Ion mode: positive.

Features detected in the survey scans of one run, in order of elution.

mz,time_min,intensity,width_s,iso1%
648.430,6.73,6.8e3,3,39
280.300,6.73,5.8e3,4,-
474.294,6.73,2.5e4,5,34
245.635,6.73,2.5e4,3,27
452.530,6.73,2.2e4,4,-
489.360,6.73,5.8e3,17,-
506.356,6.74,1.5e4,4,-
634.450,6.75,2.1e4,5,32
428.336,6.75,5.5e3,9,-
595.384,6.76,5.9e3,3,38
604.408,6.76,5.6e3,3,34
590.425,6.77,2.6e4,4,29
123.040,6.77,8.7e3,32,-
595.376,6.77,6.1e3,5,37
361.236,6.77,1.3e4,4,-
112.979,6.77,7.9e3,30,-
134.118,6.77,5.2e3,30,-
546.397,6.78,2.3e4,4,26
494.323,6.78,2.0e4,5,19
110.009,6.78,1.2e4,30,-
489.357,6.78,5.1e3,3,-
349.273,6.78,9.2e3,3,-
551.353,6.78,6.8e3,5,31
512.304,6.79,1.1e4,5,27
128.019,6.79,6.0e3,29,-
372.283,6.79,5.5e3,3,-
142.978,6.79,1.9e4,29,-
507.324,6.79,9.6e3,3,-
394.271,6.79,9.0e3,3,-
485.233,6.79,6.8e3,3,-
536.369,6.80,2.5e4,5,-
502.372,6.80,1.2e4,5,28
143.996,6.80,1.0e4,28,-
558.351,6.80,5.7e3,6,-
560.382,6.80,5.5e3,2,-
537.345,6.80,1.2e4,4,-
167.013,6.80,7.4e3,30,-
184.004,6.80,7.1e3,16,-
357.231,6.80,6.0e3,3,-
339.219,6.81,1.5e4,3,18
341.665,6.81,9.5e3,5,34
247.241,6.81,5.6e3,1,-
458.345,6.81,5.6e3,5,-
321.211,6.81,5.5e3,3,-
644.373,6.81,3.7e4,4,27
265.253,6.81,2.0e4,3,-
380.246,6.81,1.2e4,3,25
360.360,6.81,9.6e3,3,26
463.300,6.81,8.7e3,5,-
364.272,6.81,6.3e3,3,30
419.273,6.82,8.3e3,4,26
362.240,6.82,6.9e3,10,-
605.546,6.83,5.2e3,14,-
225.914,6.83,8.7e3,4,-
450.354,6.84,3.9e4,3,24
428.584,6.84,3.0e4,3,8
280.300,6.84,8.2e3,4,-
391.284,6.84,5.2e3,3,-
787.604,6.84,5.2e3,3,-
245.635,6.85,3.1e4,4,24
452.530,6.85,3.0e4,3,-
447.217,6.85,1.5e4,4,20
346.269,6.85,9.4e3,3,22
324.290,6.86,1.1e4,3,20
574.386,6.86,6.7e3,4,32
262.123,6.86,5.3e3,3,-
449.284,6.86,2.6e4,22,-
370.270,6.86,8.0e3,3,-
209.190,6.87,9.1e3,4,17
523.234,6.87,7.4e3,7,-
306.175,6.87,6.7e3,4,26
265.146,6.87,5.8e3,3,-
313.273,6.87,1.2e4,8,20
260.641,6.88,3.9e4,4,-
520.272,6.88,2.1e4,4,22
482.546,6.88,1.2e4,3,-
165.990,6.88,9.0e3,73,-
507.265,6.88,7.7e3,7,-
285.241,6.88,2.2e4,3,20
387.204,6.88,7.2e3,4,29
476.369,6.88,6.0e3,3,-
459.244,6.88,5.3e3,9,-
375.249,6.89,1.3e4,5,20
450.285,6.89,6.1e3,2,-
354.282,6.89,5.1e3,15,-
282.164,6.90,1.2e4,3,-
491.335,6.90,8.7e3,6,-
562.324,6.90,6.8e3,3,34
524.602,6.90,1.6e4,3,-
353.269,6.90,1.3e4,4,-
608.320,6.90,1.1e4,4,39
437.215,6.90,5.5e3,2,-
472.361,6.91,5.3e3,11,29
428.336,6.91,5.0e3,6,-
312.362,6.92,5.4e3,4,-
343.286,6.92,1.1e4,21,-
371.767,6.92,9.2e3,23,-
533.386,6.92,8.7e3,18,-
400.378,6.92,7.2e3,4,26
625.391,6.92,6.6e3,8,-
225.911,6.94,1.0e4,4,16
99.513,6.94,9.3e3,30,-
115.964,6.95,8.8e3,32,13
277.216,6.95,6.0e3,3,-
215.093,6.95,5.6e3,57,-
361.233,6.95,1.3e4,17,-
399.770,6.95,8.7e3,22,-
372.274,6.95,5.4e3,10,-
158.027,6.96,2.8e4,64,-
371.264,6.96,2.1e4,15,-
405.261,6.96,1.9e4,7,-
185.115,6.96,5.7e3,29,-
413.271,6.96,5.4e3,6,-
478.327,6.96,2.6e4,4,22
125.085,6.97,7.4e3,29,-
548.294,6.97,5.0e3,3,-
309.203,6.97,1.3e4,3,16
355.216,6.97,5.1e3,4,-
189.621,6.98,7.3e3,3,-
362.252,6.98,6.4e3,2,-
378.230,6.98,5.5e3,3,-
299.257,6.98,1.9e4,3,17
508.338,6.98,1.5e4,2,-
281.247,6.98,1.4e4,4,-
180.110,6.98,1.3e4,3,25
337.205,6.98,9.3e3,3,19
404.194,6.98,9.2e3,3,-
253.251,6.98,7.5e3,4,-
625.391,6.98,7.3e3,5,-
308.190,6.98,6.4e3,3,-
396.201,6.98,6.2e3,3,26
333.667,6.98,5.9e3,4,38
156.048,6.98,5.8e3,2,-
471.157,6.98,5.1e3,2,-
367.320,6.99,9.6e3,3,23
650.361,6.99,6.8e3,4,35
171.105,6.99,3.0e4,3,19
322.230,6.99,2.6e4,2,31
191.618,6.99,2.1e4,3,23
448.292,6.99,1.4e4,3,-
325.233,6.99,1.0e4,4,-
211.206,6.99,8.9e3,3,19
320.227,6.99,5.3e3,2,52
234.040,6.99,5.3e3,13,-
808.577,7.00,1.9e4,3,42
780.546,7.00,1.6e4,3,40
572.367,7.00,1.4e4,2,-
448.288,7.00,1.4e4,3,-
832.577,7.00,1.3e4,3,45
822.509,7.00,1.3e4,2,46
806.558,7.00,7.3e3,4,-
403.233,7.00,6.6e3,4,-
430.736,7.00,5.9e3,3,-
867.536,7.00,5.6e3,2,-
441.189,7.00,5.2e3,4,-
403.774,7.00,1.2e4,3,29
588.255,7.00,7.0e3,4,-
779.466,7.00,6.9e3,3,-
583.265,7.00,6.1e3,5,-
403.228,7.00,5.9e3,3,-
338.340,7.01,1.2e4,2,-
538.244,7.02,3.4e4,4,25
269.643,7.02,2.7e4,4,-
550.385,7.02,2.3e4,4,32
566.275,7.02,1.8e4,4,29
261.650,7.02,1.3e4,4,-
370.366,7.02,1.2e4,4,-
500.240,7.02,1.1e4,5,-
399.215,7.02,9.9e3,4,-
761.438,7.02,9.9e3,3,-
529.256,7.02,8.5e3,3,48
512.282,7.02,7.5e3,3,76
443.255,7.02,6.1e3,3,-
611.921,7.02,5.5e3,5,65
377.234,7.02,5.1e3,3,-
504.533,7.02,3.4e4,3,-
464.531,7.02,2.9e4,3,-
484.000,7.02,2.3e4,1,-
273.163,7.02,1.7e4,4,-
421.269,7.02,1.5e4,4,21
518.253,7.02,1.5e4,5,-
493.809,7.02,1.2e4,4,87
290.141,7.02,1.0e4,5,-
760.924,7.02,1.0e4,3,-
520.772,7.02,8.2e3,4,-
252.649,7.02,7.8e3,5,-
788.607,7.02,7.8e3,10,-
940.524,7.02,7.4e3,4,-
459.224,7.02,6.1e3,3,-
489.356,7.02,6.0e3,11,-
432.785,7.03,2.2e4,3,51
985.608,7.03,2.0e4,3,57
958.534,7.03,6.2e3,4,51
487.919,7.03,6.1e3,2,-
502.795,7.03,5.9e3,4,82
424.772,7.03,1.6e4,3,-
781.954,7.03,8.1e3,2,80
486.672,7.03,6.6e3,2,-
271.984,7.03,6.6e3,5,-
514.333,7.04,2.3e4,3,72
